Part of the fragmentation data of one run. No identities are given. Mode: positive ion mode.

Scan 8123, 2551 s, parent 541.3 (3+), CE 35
mz,intensity
482.4,2
491.5,14
498.3,3
509.8,10
525.8,8
680.3,5
736.8,100

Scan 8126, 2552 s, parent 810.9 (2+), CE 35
mz,intensity
308.4,3
456.2,3
666.2,13
679.8,33
680.5,29
722.7,14
727.7,5
728.6,2
736.6,100
737.5,11
788.2,21
793.6,8
801.5,4
994.5,4
1065.5,8
1066.5,5
1164.6,18
1165.6,11
1166.6,2
1221.7,5
1222.6,4

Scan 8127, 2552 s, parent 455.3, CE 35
mz,intensity
313.3,11
314.3,69
394.3,6
437.1,100

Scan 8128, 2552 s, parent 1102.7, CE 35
mz,intensity
339.3,6
485.3,18
486.3,21
487.3,5
504.3,5
505.4,5
607.4,14
647.4,27
648.3,18
665.3,100
666.4,58
745.3,5
746.4,4
891.4,4
892.4,9
893.5,7
971.5,6
989.6,4
1043.6,10
1044.4,16
1083.7,18
1084.7,37

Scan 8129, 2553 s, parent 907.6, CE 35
mz,intensity
313.3,29
393.3,3
436.3,21
454.2,100

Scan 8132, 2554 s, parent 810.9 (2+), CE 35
mz,intensity
308.2,5
665.9,15
666.5,10
679.9,57
680.5,38
722.7,21
723.6,4
727.8,10
736.4,100
737.0,74
788.2,35
793.2,11
794.1,4
801.7,4
994.3,7
1065.5,12
1066.6,7
1164.5,26
1165.5,16
1166.7,5
1221.6,13
1222.6,8

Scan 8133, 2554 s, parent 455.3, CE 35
mz,intensity
313.4,17
314.3,69
394.3,3
436.6,9
437.2,100

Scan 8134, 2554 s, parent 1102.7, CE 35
mz,intensity
339.2,7
485.3,25
486.3,23
487.4,4
504.3,5
607.3,8
608.5,8
632.4,7
647.3,32
648.3,27
665.3,95
666.3,100
860.5,4
891.4,7
892.3,14
893.5,7
971.4,6
989.6,6
1043.4,8
1044.5,24
1083.7,17
1084.7,54

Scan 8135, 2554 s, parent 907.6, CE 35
mz,intensity
313.4,22
436.2,21
454.2,100

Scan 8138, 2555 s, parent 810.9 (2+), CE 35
mz,intensity
308.2,3
555.4,2
666.1,14
679.8,35
680.5,29
722.4,7
723.1,6
727.6,4
736.6,100
737.5,9
787.9,11
788.5,13
793.2,9
794.0,4
801.7,5
994.5,4
1065.4,9
1066.5,6
1164.5,17
1165.6,12
1221.6,8
1222.6,5

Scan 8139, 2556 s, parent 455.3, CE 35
mz,intensity
313.4,12
314.4,60
393.7,2
394.3,3
437.2,100

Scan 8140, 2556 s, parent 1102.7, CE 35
mz,intensity
339.2,6
391.3,4
485.3,19
486.3,16
504.3,6
536.4,4
607.3,11
608.5,5
647.3,36
648.3,17
665.3,100
666.3,46
745.4,4
891.4,8
892.4,10
893.5,5
970.5,5
971.6,6
1043.5,13
1044.5,9
1083.5,21
1084.7,28

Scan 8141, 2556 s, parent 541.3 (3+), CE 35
mz,intensity
491.6,14
498.0,3
509.9,10
526.0,5
680.3,4
736.9,100

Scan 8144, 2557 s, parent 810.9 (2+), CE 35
mz,intensity
498.1,2
666.1,14
671.9,2
679.9,30
680.5,28
722.4,10
723.0,6
727.7,5
728.6,2
736.6,100
737.5,9
788.1,22
789.0,2
793.7,10
801.6,4
994.4,4
1065.5,6
1066.5,3
1164.6,14
1165.6,9
1221.6,7
1222.6,3

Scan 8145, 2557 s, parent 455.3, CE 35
mz,intensity
313.3,11
314.4,71
394.2,5
437.2,100

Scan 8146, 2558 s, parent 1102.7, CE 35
mz,intensity
339.2,10
485.3,23
486.3,21
487.3,5
504.3,4
607.3,9
608.3,5
633.4,4
647.3,31
648.3,21
665.3,100
666.4,64
746.4,5
891.5,7
892.5,12
893.5,5
970.4,5
971.6,9
1043.4,12
1044.5,21
1083.6,19
1084.7,38

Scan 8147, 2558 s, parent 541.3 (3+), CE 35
mz,intensity
491.6,13
509.9,10
525.9,7
583.2,2
680.5,6
736.8,100
737.4,10

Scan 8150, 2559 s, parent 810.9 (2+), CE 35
mz,intensity
308.2,5
456.2,5
657.7,4
666.0,24
680.1,90
722.3,8
723.0,17
727.7,13
736.3,100
737.0,95
788.1,39
789.0,4
792.8,6
793.6,17
801.7,10
994.5,7
1065.5,14
1066.5,7
1164.6,29
1165.6,16
1221.5,12
1222.6,7

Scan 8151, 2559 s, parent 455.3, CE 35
mz,intensity
283.4,2
314.2,82
394.3,5
437.1,100

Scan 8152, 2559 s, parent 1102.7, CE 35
mz,intensity
339.4,7
372.2,4
391.3,4
485.4,23
486.4,15
504.3,4
607.3,8
608.4,4
647.3,34
648.3,14
665.3,100
666.4,48
745.4,4
891.3,8
892.4,8
970.5,6
971.6,5
1043.4,14
1044.5,13
1074.5,4
1083.7,24
1084.6,26

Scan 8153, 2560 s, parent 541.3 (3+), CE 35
mz,intensity
491.5,15
498.2,5
509.9,13
525.8,6
680.2,5
736.8,100
737.5,9

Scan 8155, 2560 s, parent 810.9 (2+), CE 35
mz,intensity
456.4,3
666.1,15
671.7,2
679.9,28
680.5,29
722.6,13
728.1,4
736.6,100
737.4,9
787.9,11
788.7,9
793.2,7
794.1,4
801.7,5
994.6,2
995.6,2
1065.5,7
1066.5,3
1164.5,15
1165.6,9
1221.5,5
1222.5,4

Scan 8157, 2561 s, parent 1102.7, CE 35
mz,intensity
340.2,6
485.2,24
486.3,27
504.4,6
505.4,6
598.4,5
607.4,10
608.3,8
632.3,6
647.4,33
648.4,34
665.3,83
666.4,100
891.5,9
892.4,17
893.4,11
971.4,10
1043.3,7
1044.4,26
1074.7,5
1084.0,17
1084.7,41

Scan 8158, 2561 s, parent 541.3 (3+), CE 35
mz,intensity
491.6,11
498.0,3
509.8,9
525.8,5
680.2,4
736.9,100

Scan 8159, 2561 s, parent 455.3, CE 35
mz,intensity
313.3,9
314.4,63
394.1,5
437.2,100

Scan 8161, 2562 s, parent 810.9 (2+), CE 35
mz,intensity
456.3,2
666.2,14
680.2,55
722.6,13
727.7,3
736.6,100
737.4,10
788.1,16
793.0,3
793.6,5
801.9,3
994.4,3
1065.4,6
1066.4,4
1164.5,15
1165.6,10
1221.6,5
1222.6,5

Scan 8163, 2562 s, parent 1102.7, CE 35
mz,intensity
339.3,4
485.3,22
486.3,23
487.2,5
504.5,4
536.3,4
607.3,11
608.4,7
632.3,4
647.3,26
648.3,26
665.3,91
666.3,100
875.4,4
891.6,5
892.5,11
893.6,5
989.5,8
1043.6,7
1044.5,26
1084.0,12
1084.7,34

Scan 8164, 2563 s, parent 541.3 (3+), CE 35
mz,intensity
491.6,13
498.1,4
509.8,8
510.5,2
526.0,5
680.3,3
736.8,100
737.5,8

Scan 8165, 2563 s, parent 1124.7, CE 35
mz,intensity
864.5,2
994.5,3
995.6,7
1037.9,2
1038.7,3
1065.9,47
1066.7,100
1067.6,2
1096.6,5
1105.6,8
1106.7,27

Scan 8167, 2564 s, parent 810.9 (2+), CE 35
mz,intensity
456.2,4
666.1,24
667.1,5
679.9,53
680.5,52
722.5,16
723.2,8
727.7,9
736.3,100
737.0,93
788.2,32
788.9,8
793.2,17
794.1,5
801.6,6
994.4,4
1065.5,17
1066.5,7
1164.6,28
1165.5,15
1221.6,13
1222.6,7

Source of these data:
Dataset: Comparison of leaf metabolites among spinach varieties 2
